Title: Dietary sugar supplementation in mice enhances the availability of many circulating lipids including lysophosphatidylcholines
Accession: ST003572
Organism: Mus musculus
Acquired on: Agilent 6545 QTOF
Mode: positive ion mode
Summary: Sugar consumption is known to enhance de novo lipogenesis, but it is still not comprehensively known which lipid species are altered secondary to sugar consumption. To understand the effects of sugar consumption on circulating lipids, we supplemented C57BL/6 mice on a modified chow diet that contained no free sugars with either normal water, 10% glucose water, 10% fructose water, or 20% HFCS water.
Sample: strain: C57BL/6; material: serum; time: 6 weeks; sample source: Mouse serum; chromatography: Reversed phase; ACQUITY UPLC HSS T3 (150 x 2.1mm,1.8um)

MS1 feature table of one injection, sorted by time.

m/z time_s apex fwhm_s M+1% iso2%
716.4 39 3.7e2 21 - -
1518.6 39 2.7e2 5 - -
529.4 40 3.7e2 9 - -
214.9 41 2.8e2 4 - -
760.5 44 2.6e2 5 - -
880.8 46 2.7e2 6 - -
588.8 48 2.8e2 9 - -
566.8 50 3.1e2 3 - -
764.8 50 2.8e2 5 - -
848.5 51 3.4e2 18 - -
529.4 52 3.3e2 8 - -
214.9 55 3.1e2 2 - -
1254.7 58 3.2e2 4 - -
412.9 60 3.6e2 22 - -
760.5 61 3.9e2 13 - -
1342.7 62 2.9e2 9 - -
282.3 63 5.1e2 34 - -
390.9 63 4.3e2 12 - -
764.8 63 3.1e2 4 - -
1672.6 64 2.8e2 6 - -
242.9 65 4.0e2 24 - -
487.3 66 4.3e2 14 - -
1518.6 66 3.2e2 5 - -
1254.7 66 3.1e2 9 - -
588.8 67 4.0e2 11 - -
566.8 68 2.7e2 5 - -
214.9 68 2.6e2 3 - -
529.4 69 3.6e2 14 - -
848.5 74 3.5e2 6 - -
1153.4 76 9.5e2 4 57 -
1347.2 76 4.3e2 4 - -
768.5 77 1.3e3 2 47 -
322.1 77 1.1e3 3 - -
193.1 77 6.4e2 11 - -
1101.3 77 5.1e2 3 - -
362.8 77 4.4e2 3 - -
804.5 77 3.3e2 14 - -
243.2 77 1.0e3 4 - -
345.2 77 4.2e2 3 - -
996.3 78 1.1e3 5 - -
